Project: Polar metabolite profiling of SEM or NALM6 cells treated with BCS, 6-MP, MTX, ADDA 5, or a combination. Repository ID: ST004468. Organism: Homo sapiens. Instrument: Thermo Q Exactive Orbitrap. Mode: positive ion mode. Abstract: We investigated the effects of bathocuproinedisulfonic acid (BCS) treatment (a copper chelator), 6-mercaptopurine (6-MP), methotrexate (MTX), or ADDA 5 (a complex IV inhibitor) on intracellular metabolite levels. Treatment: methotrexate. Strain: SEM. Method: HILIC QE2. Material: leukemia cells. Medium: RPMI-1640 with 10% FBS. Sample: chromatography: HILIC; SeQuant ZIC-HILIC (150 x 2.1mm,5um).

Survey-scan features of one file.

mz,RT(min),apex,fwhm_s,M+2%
85.076,6.91,1.0e7,6,-
202.119,6.96,1.9e6,28,-
397.145,7.01,2.2e6,15,-
287.087,7.13,7.1e6,10,2
222.097,7.13,4.3e6,15,7
184.108,7.13,2.8e6,21,-
120.066,7.16,6.6e7,9,-
102.055,7.16,8.1e6,9,-
245.077,7.16,5.7e6,18,-
124.100,7.16,3.9e6,9,-
84.044,7.16,2.5e6,9,-
124.087,7.21,9.1e7,10,-
140.082,7.21,2.8e6,10,-
122.071,7.26,3.9e6,7,-
127.050,7.28,4.5e6,7,-
124.100,7.28,3.6e6,7,-
121.069,7.28,2.6e6,9,-
192.050,7.28,2.0e6,9,-
257.077,7.31,2.8e7,7,2
157.061,7.31,2.3e7,7,-
276.071,7.31,1.3e7,7,4
139.050,7.31,9.8e6,6,-
387.103,7.31,6.7e6,6,-
303.082,7.31,5.1e6,6,-
358.124,7.31,3.8e6,15,-
124.063,7.31,2.8e6,6,-
433.109,7.31,2.5e6,7,-
217.082,7.31,2.3e6,7,-
273.072,7.31,2.2e6,15,-
213.087,7.31,1.8e6,9,-
116.071,7.33,1.8e8,9,-
122.084,7.33,3.8e7,9,-
275.087,7.33,2.2e7,7,2
166.098,7.33,8.1e6,16,-
118.086,7.33,7.2e6,9,-
70.065,7.33,4.4e6,7,-
229.082,7.33,4.2e6,7,-
232.082,7.33,3.7e6,7,-
212.095,7.33,3.0e6,7,-
75.076,7.33,2.3e6,9,-
202.071,7.33,2.1e6,7,-
84.044,7.33,2.1e6,7,-
306.082,7.33,1.9e6,7,-
322.076,7.33,1.9e6,7,-
124.087,7.38,1.6e8,6,-
85.076,7.38,2.0e7,7,-
101.071,7.38,5.8e6,9,-
140.082,7.38,4.4e6,10,-
83.060,7.38,2.5e6,13,-
122.071,7.38,2.4e6,10,-
126.103,7.38,2.4e6,10,-
87.092,7.38,2.1e6,10,-
179.093,7.38,2.0e6,13,-
81.045,7.38,1.9e6,9,-
110.071,7.38,1.8e6,10,-
247.092,7.43,5.6e6,6,-
378.139,7.43,4.0e6,6,-
231.098,7.43,3.8e6,6,-
211.071,7.43,2.1e6,6,-
191.103,7.43,2.0e6,6,-
112.087,7.45,4.3e6,10,-
97.076,7.45,2.7e6,9,-
182.081,7.63,5.0e6,13,-
122.084,7.63,2.9e6,19,-
256.093,7.68,9.5e7,15,1
212.103,7.68,1.3e7,18,-
192.109,7.68,9.4e6,13,-
145.100,7.68,3.1e6,10,-
174.085,7.68,2.5e6,16,-
245.066,7.70,1.3e7,13,-
171.077,7.70,5.7e6,12,3
303.082,7.70,2.8e6,13,-
201.051,7.70,2.3e6,12,-
136.076,7.70,1.9e6,12,-
189.087,7.72,1.3e7,13,-
162.113,7.72,5.5e6,6,-
217.082,7.72,3.0e6,18,-
192.087,7.72,2.3e6,27,18
115.039,7.72,2.2e6,13,-
153.066,7.72,1.8e6,12,-
263.076,7.75,2.8e7,13,2
116.071,7.75,1.1e7,16,-
430.091,7.75,4.7e6,22,-
292.102,7.75,2.3e6,19,-
120.066,7.77,1.3e7,21,15
250.092,7.77,1.2e7,27,-
162.113,7.77,1.0e7,10,-
191.103,7.77,2.7e6,21,-
146.118,7.80,2.2e6,16,-
124.087,7.82,1.1e8,6,-
98.071,7.82,2.2e7,7,-
101.071,7.82,4.2e6,6,-
140.082,7.82,3.2e6,6,-
278.087,7.87,6.5e6,19,-
304.066,7.87,2.9e6,24,-
156.029,7.90,5.8e6,19,-
208.045,7.90,3.4e6,21,-
122.081,7.90,3.4e6,16,-
230.027,7.92,3.7e6,24,-
102.055,7.92,3.1e6,24,-
190.035,7.92,2.4e6,22,-
274.103,7.95,4.7e7,19,1
230.114,7.95,1.4e7,13,-
275.087,7.97,1.9e7,15,2
212.095,7.97,8.7e6,32,5
118.086,7.97,6.2e6,24,-
229.082,7.97,5.4e6,13,-
185.092,7.97,5.1e6,22,-
248.076,7.97,3.0e6,15,-
231.098,7.97,2.8e6,29,-
293.098,7.97,2.1e6,24,-
173.056,7.97,2.1e6,22,-
222.097,7.97,1.8e6,24,-
232.082,7.99,1.1e7,15,-
257.077,7.99,3.9e6,34,-
219.098,7.99,3.1e6,19,-
276.071,7.99,2.8e6,22,-
214.071,7.99,2.4e6,21,-
168.077,7.99,2.1e6,13,-
174.040,7.99,2.0e6,22,-
249.108,8.02,1.4e7,15,2
525.147,8.04,5.2e6,13,4
98.071,8.07,1.4e7,9,-
351.043,8.07,3.7e6,12,-
329.061,8.14,1.5e7,12,2
166.053,8.14,1.1e7,6,16
261.108,8.14,2.8e6,16,-
322.077,8.14,2.5e6,22,-
172.067,8.14,2.5e6,6,-
358.124,8.14,2.4e6,22,-
172.061,8.14,1.9e6,10,-
137.035,8.17,2.1e7,6,-
139.050,8.17,2.1e6,7,-
121.040,8.17,2.0e6,6,-
85.076,8.22,2.5e6,6,-
124.087,8.24,9.8e7,7,-
98.071,8.24,2.6e7,7,-
185.056,8.26,5.6e7,10,-
167.045,8.26,3.2e7,16,-
203.066,8.29,9.3e7,9,1
187.071,8.29,5.5e6,9,-
118.086,8.29,3.5e6,341,-
155.045,8.34,1.3e7,19,-
250.092,8.34,8.9e6,29,-
323.012,8.34,5.9e6,10,8
247.058,8.34,4.8e6,10,-
235.092,8.34,4.4e6,12,-
247.092,8.34,4.1e6,26,-
178.071,8.34,3.1e6,10,-
319.005,8.34,3.0e6,10,10
230.114,8.34,2.7e6,21,-
358.124,8.34,2.7e6,32,-
185.092,8.34,2.7e6,32,-
269.077,8.34,2.4e6,13,-
286.103,8.34,2.3e6,23,-
271.092,8.34,2.1e6,16,-
430.091,8.34,2.0e6,29,-
192.050,8.36,7.1e7,21,1
217.082,8.36,1.3e7,10,-
173.056,8.36,2.0e6,26,-
259.092,8.41,2.6e6,19,-
359.072,8.44,3.5e6,13,-
202.035,8.48,2.1e7,10,-
274.103,8.51,7.2e6,25,-
257.077,8.53,8.2e6,21,-
277.103,8.53,3.2e6,25,-
156.029,8.53,2.4e6,23,-
410.083,8.53,2.4e6,15,-
319.077,8.56,8.8e6,12,-
304.066,8.56,7.3e6,12,-
228.062,8.56,2.1e6,12,-
248.076,8.56,2.1e6,29,-
263.087,8.58,4.7e6,12,-
322.077,8.58,4.4e6,23,-
294.082,8.58,4.1e6,26,-
276.071,8.58,3.4e6,26,-
230.027,8.58,2.5e6,22,-
148.061,8.58,2.1e6,23,-
165.087,8.61,3.5e7,16,1
219.098,8.61,1.7e7,16,-
293.098,8.61,6.5e6,29,-
238.092,8.61,2.7e6,15,-
147.029,8.61,2.0e6,12,-
201.087,8.63,3.9e6,15,-
194.066,8.63,2.6e6,16,-
212.095,8.66,1.3e7,28,4
174.040,8.66,5.7e6,23,-
713.066,8.66,3.1e6,9,-
711.069,8.66,2.8e6,9,-
715.063,8.66,2.3e6,9,-
208.045,8.66,1.9e6,28,-
102.055,8.68,6.3e6,32,-
338.098,8.68,2.0e6,16,-
203.066,8.70,1.2e8,10,1
185.056,8.70,4.0e7,12,1
120.066,8.70,2.2e7,13,-
167.045,8.70,1.3e7,12,-
125.076,8.70,8.7e6,9,-
74.060,8.70,2.3e6,10,-
233.077,8.73,1.9e7,13,-
215.066,8.73,7.4e6,13,-
86.060,8.73,4.0e6,15,-
225.048,8.73,3.5e6,10,-
132.066,8.75,1.1e8,10,1
441.163,8.80,2.6e7,12,3
132.077,8.80,7.1e6,10,-
258.110,8.85,1.9e8,15,1
156.077,8.90,6.1e6,23,-
118.079,8.90,2.4e6,23,-
94.062,8.95,2.8e6,12,-
231.098,8.97,3.4e6,72,-
334.124,8.97,3.2e6,12,-
275.087,9.00,1.4e7,16,2
430.109,9.00,1.0e7,12,4
367.038,9.00,2.9e6,12,-
345.056,9.02,1.3e7,16,3
170.058,9.05,1.4e7,15,-
348.070,9.07,2.1e6,13,-
84.044,9.10,9.4e6,6,-
146.093,9.10,2.3e6,13,-
126.022,9.12,2.5e6,4,-
147.076,9.14,2.6e8,6,-
249.108,9.14,1.6e7,35,2
101.071,9.14,5.0e6,6,-
664.116,9.17,1.3e7,13,6
126.022,9.19,7.7e6,10,5
104.107,9.19,6.5e6,12,-
130.045,9.22,3.0e6,16,-
147.070,9.22,2.4e6,16,-
101.071,9.24,9.4e6,7,-
130.050,9.27,4.2e8,18,1
147.076,9.27,3.9e8,13,1
84.044,9.27,2.9e7,12,-
131.053,9.27,2.5e7,18,25
171.076,9.27,8.5e6,18,-
232.081,9.27,7.1e6,18,12
148.074,9.29,3.1e6,16,-
233.077,9.34,9.1e6,18,-
147.081,9.34,2.1e6,16,-
101.071,9.36,6.9e6,7,-
141.018,9.36,1.9e6,18,-
268.102,9.39,2.6e6,37,-
177.039,9.41,5.6e6,19,18
361.057,9.41,4.5e6,22,-
116.034,9.41,3.4e6,10,-
263.087,9.44,7.5e7,12,1
133.061,9.44,6.5e7,12,1
245.077,9.44,1.1e7,12,-
87.055,9.44,7.5e6,10,-
215.066,9.44,2.0e6,18,-
291.082,9.44,1.9e6,15,-
227.066,9.44,1.8e6,12,-
333.086,9.46,1.7e7,19,4
303.082,9.46,2.7e6,12,-
188.055,9.46,2.0e6,12,-
191.066,9.49,9.8e6,12,-
347.072,9.49,7.2e6,12,-
257.077,9.49,5.8e6,13,-
329.061,9.49,5.4e6,10,-
321.092,9.49,5.2e6,16,4
106.050,9.49,4.8e6,9,-
336.090,9.49,2.7e6,29,-
276.071,9.49,2.4e6,16,-
104.071,9.49,2.3e6,12,-
339.103,9.49,1.9e6,15,-
383.039,9.49,1.9e6,18,-
294.082,9.51,7.1e6,10,-
250.092,9.51,6.1e6,13,-
290.098,9.51,2.1e6,12,-
274.103,9.53,4.5e6,18,-
302.098,9.56,2.5e6,15,-
148.060,9.58,2.3e8,7,1
162.076,9.58,8.3e6,7,-
154.074,9.61,3.5e6,15,-
241.082,9.61,2.5e6,10,-
102.055,9.63,1.9e7,13,-
125.000,9.63,3.7e6,6,-
149.064,9.66,1.5e7,10,-
162.076,9.68,1.0e7,20,-
180.087,9.68,3.0e6,23,-
84.044,9.70,2.2e7,7,-
184.065,9.70,5.2e6,18,-
399.144,9.73,5.6e6,18,5
206.055,9.73,2.8e6,23,-
184.073,9.75,8.0e8,20,1
367.139,9.75,4.8e7,13,2
125.000,9.75,7.0e6,9,-
185.071,9.75,2.5e6,19,-
102.055,9.78,8.3e6,10,-
134.045,9.80,3.0e6,4,-
350.071,9.80,2.9e6,16,-
184.084,9.80,2.1e6,18,-
262.050,9.85,7.4e6,22,3
263.087,9.88,9.6e6,15,-
134.045,9.90,8.0e6,7,-
688.134,9.90,3.8e6,13,13
508.073,9.95,1.0e7,13,6
505.070,9.97,6.8e7,13,8
329.061,9.97,3.7e6,23,-
419.082,10.00,2.1e6,15,-
321.093,10.02,1.7e7,16,2
477.081,10.05,2.2e7,18,3
459.070,10.05,6.4e6,23,3
197.092,10.05,4.0e6,42,-
196.061,10.05,4.0e6,16,-
275.087,10.07,1.0e7,23,2
131.118,10.09,2.3e6,9,-
250.092,10.12,1.3e7,15,1
428.036,10.17,4.4e6,16,-
171.149,10.17,2.7e6,261,-
216.087,10.22,2.0e6,19,-
230.066,10.24,2.1e6,19,-
166.071,10.27,2.4e8,19,1
320.109,10.27,8.1e6,15,3
120.066,10.27,7.4e6,23,-
608.089,10.27,5.1e6,15,5
204.087,10.27,2.2e6,16,-
131.118,10.29,3.6e6,12,-
177.087,10.31,3.8e6,25,-
293.098,10.36,1.4e7,16,2
131.118,10.36,3.0e6,15,-
210.061,10.41,3.9e6,15,-
192.050,10.41,3.4e6,19,-
231.098,10.41,2.5e6,45,-
386.119,10.41,1.8e6,16,-
191.066,10.44,4.5e6,15,4
329.061,10.46,3.3e6,13,-
350.072,10.48,5.9e6,28,3
291.082,10.48,4.2e6,15,-
248.124,10.48,2.0e6,32,-
130.050,10.53,2.0e7,21,-
147.077,10.53,1.2e7,6,-
216.087,10.53,4.1e6,4,-
84.044,10.53,3.2e6,44,-
278.087,10.53,2.9e6,26,-
204.050,10.56,3.3e6,13,-
231.011,10.58,3.4e6,13,-
314.108,10.61,3.2e6,13,4
263.124,10.66,3.1e6,12,-
332.061,10.66,2.4e6,28,-
337.088,10.66,2.0e6,87,-
95.060,10.83,3.8e6,35,-
364.098,10.83,2.2e6,49,-
339.103,10.85,2.6e6,38,-
347.072,10.90,1.5e7,18,2
369.054,10.90,4.6e6,13,3
329.061,10.93,2.3e6,15,-
391.098,11.05,4.8e6,15,6
340.087,11.08,1.4e7,18,3
261.072,11.08,1.9e6,18,8
331.077,11.10,2.0e6,21,-
313.067,11.12,5.0e6,15,2
349.088,11.12,2.6e6,18,-
304.066,11.12,2.1e6,15,-
210.061,11.15,1.4e7,13,1
508.003,11.17,2.4e7,15,3
737.994,11.17,3.5e6,15,18
405.009,11.17,3.1e6,15,-
529.972,11.20,8.4e6,16,16
570.999,11.20,2.4e6,18,17
226.056,11.20,2.1e6,15,-
365.082,11.22,1.6e7,25,2
136.062,11.22,2.7e6,61,-
231.011,11.22,2.2e6,21,-
317.061,11.30,1.8e6,15,-
134.045,11.39,2.7e6,12,-
177.051,11.39,2.2e6,12,-
247.056,11.47,5.4e6,12,-
305.098,11.57,3.0e6,13,-
225.072,11.64,2.1e6,40,-
208.045,11.64,2.0e6,55,-
229.046,11.67,5.6e6,25,1
346.088,11.76,3.4e6,16,-
216.050,11.81,4.4e6,12,-
260.040,11.81,2.4e6,13,-
364.098,11.86,2.5e7,13,3
347.072,11.89,7.4e6,37,-
236.124,11.89,4.0e6,21,-
247.056,11.91,7.0e6,16,2
190.035,11.91,3.1e6,42,-
184.108,11.96,4.9e6,91,-
123.040,11.96,2.3e6,15,14
307.077,11.99,4.7e6,15,2
180.087,12.04,9.8e6,37,-
162.076,12.04,8.4e6,39,1
366.066,12.06,5.1e6,16,3
322.077,12.09,4.0e6,15,2
484.976,12.29,3.6e6,15,4
364.098,12.31,1.4e7,15,3
307.077,12.41,2.3e6,14,-
363.067,12.51,3.2e6,14,3
363.056,13.32,3.5e6,15,3
385.037,13.32,1.9e6,17,3
171.149,13.34,2.2e6,29,-
184.074,14.00,2.1e6,44,-
322.077,14.03,1.5e7,12,2
344.058,14.03,1.5e7,12,2
665.128,14.03,3.0e6,11,6
304.066,14.03,2.4e6,12,2
101.071,14.08,5.3e6,17,-
